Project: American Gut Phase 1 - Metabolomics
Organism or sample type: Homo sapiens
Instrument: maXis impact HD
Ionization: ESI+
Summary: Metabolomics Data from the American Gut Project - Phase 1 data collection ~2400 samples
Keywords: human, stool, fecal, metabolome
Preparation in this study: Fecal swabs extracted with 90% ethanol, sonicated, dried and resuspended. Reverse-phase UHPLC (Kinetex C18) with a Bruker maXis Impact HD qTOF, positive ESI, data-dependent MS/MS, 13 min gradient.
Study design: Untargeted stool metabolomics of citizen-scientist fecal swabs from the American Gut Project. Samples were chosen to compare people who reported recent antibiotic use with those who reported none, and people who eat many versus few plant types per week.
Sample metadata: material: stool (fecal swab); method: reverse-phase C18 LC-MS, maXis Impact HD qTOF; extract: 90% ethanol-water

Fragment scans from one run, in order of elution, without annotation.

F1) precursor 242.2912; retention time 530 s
dominant (70-100%) at m/z 85.1021.
major (30-70%) at m/z 127.0793 / 123.0792.
minor (10-30%) at m/z 231.8972 / 119.0891 / 150.0942 / 184.8886 / 208.0514.

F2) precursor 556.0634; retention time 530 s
dominant (70-100%) at m/z 553.4119.
major (30-70%) at m/z 554.4134.
minor (10-30%) at m/z 157.1085 / 186.1242 / 117.0926 / 175.1338 / 429.2832 / 309.2345 / 87.0421 / 275.0775.
trace (0-10%) at m/z 147.1183 / 185.1359 / 79.0661 / 81.0271 / 108.0879 / 244.1799 / 414.3873 / 554.3448 / 263.0695 / 457.2697 / 521.2828 / 538.5136 / 223.0597 / 169.9555 / 193.1131 / 177.1707 / 201.0235 / 206.1654.

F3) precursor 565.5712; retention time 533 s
dominant (70-100%) at m/z 282.2798 / 565.5699.
major (30-70%) at m/z 310.3096.
minor (10-30%) at m/z 283.2835 / 117.0935 / 311.3091 / 327.3379 / 563.3636 / 267.1811 / 300.3044.
trace (0-10%) at m/z 328.3405 / 238.1207 / 299.3030 / 237.0471 / 281.2793 / 157.0956 / 549.4409 / 108.0901 / 215.1512 / 115.0751 / 173.0955 / 302.2053 / 456.0663 / 549.4869 / 99.0775 / 203.1261 / 562.3195 / 98.9866.

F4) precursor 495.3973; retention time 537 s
dominant (70-100%) at m/z 98.9831.
minor (10-30%) at m/z 87.0446 / 267.1749 / 284.8153 / 493.5502 / 469.1359.
trace (0-10%) at m/z 227.1977 / 214.8712 / 164.1036 / 223.0839 / 229.0591 / 361.3360 / 457.3383 / 242.2792 / 322.8057 / 435.3608 / 493.2993 / 99.0815 / 423.1802 / 89.0625 / 230.0513 / 455.3320 / 492.5501 / 115.0728 / 162.9041 / 325.0831 / 343.0871 / 177.1078.

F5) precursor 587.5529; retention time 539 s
dominant (70-100%) at m/z 587.5494.
trace (0-10%) at m/z 586.0502 / 584.4377 / 584.9224 / 146.1178 / 585.4702 / 131.0909 / 186.1259 / 585.3895 / 567.4222 / 192.1010 / 503.3490 / 448.2943 / 343.3413 / 418.2318 / 87.0415 / 552.5121 / 559.2562 / 228.1481 / 554.4971 / 280.2594 / 347.2828 / 413.9680 / 582.2550 / 286.8140 / 584.3458 / 584.5031 / 525.2887.

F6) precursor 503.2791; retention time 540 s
dominant (70-100%) at m/z 503.2837.
minor (10-30%) at m/z 501.3297 / 399.2366.
trace (0-10%) at m/z 285.2410 / 458.2842 / 219.1468 / 500.3782 / 115.0785 / 266.2069 / 335.2571 / 211.2450 / 484.4240 / 500.5225 / 403.2330 / 179.0657 / 418.4507 / 421.2517 / 459.2863 / 500.2736.

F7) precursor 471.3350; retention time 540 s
dominant (70-100%) at m/z 166.1185 / 221.1315 / 87.0440 / 117.0691 / 167.0671 / 247.8361 / 468.5392.
major (30-70%) at m/z 401.7892 / 284.8183 / 469.2798.

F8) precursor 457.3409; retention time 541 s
dominant (70-100%) at m/z 457.3399.
trace (0-10%) at m/z 199.1806 / 353.2322 / 302.8005 / 455.3145 / 221.1015 / 239.1472 / 238.8732 / 410.4303 / 438.4001 / 454.9760.

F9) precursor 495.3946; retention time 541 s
dominant (70-100%) at m/z 98.9851.
major (30-70%) at m/z 435.3551.
minor (10-30%) at m/z 436.3628 / 493.2198 / 457.3425 / 267.1714 / 435.3163 / 433.3422 / 193.1442 / 341.0379 / 276.1464 / 286.8078 / 421.2373.
trace (0-10%) at m/z 117.0694 / 175.1527 / 492.5330 / 100.9885 / 190.9060 / 400.6667 / 465.3662 / 284.8033 / 481.4649 / 299.2016 / 437.2953 / 456.7742 / 282.8101 / 418.4003 / 493.3537.

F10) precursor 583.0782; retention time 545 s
dominant (70-100%) at m/z 580.3880.
major (30-70%) at m/z 580.8890.
minor (10-30%) at m/z 255.2362 / 117.0895 / 282.2859 / 580.5382 / 302.2194 / 579.9000 / 81.0325 / 313.1988 / 244.1648 / 580.2616 / 175.1364 / 148.0883 / 456.3316 / 99.0791 / 228.1653 / 581.3881 / 192.1940 / 563.4993 / 241.1036.
trace (0-10%) at m/z 216.1514 / 267.1784 / 301.1652 / 564.5748 / 157.1215 / 115.0686 / 326.2584.

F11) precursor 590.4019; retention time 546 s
dominant (70-100%) at m/z 587.5517.
major (30-70%) at m/z 588.5500 / 590.3938.
minor (10-30%) at m/z 310.3076 / 255.2348.
trace (0-10%) at m/z 588.4030 / 588.3472 / 117.0912 / 326.9436 / 336.7636 / 283.1718 / 587.4199 / 81.0317 / 175.1329 / 85.0607 / 233.1794 / 325.1698 / 587.8518 / 523.2821.

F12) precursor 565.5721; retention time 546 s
dominant (70-100%) at m/z 565.5676.
major (30-70%) at m/z 282.2792 / 310.3111.
minor (10-30%) at m/z 281.2950 / 309.3254 / 311.3127 / 327.3375 / 299.3071 / 283.2832.
trace (0-10%) at m/z 328.3437 / 175.1319 / 117.0889.
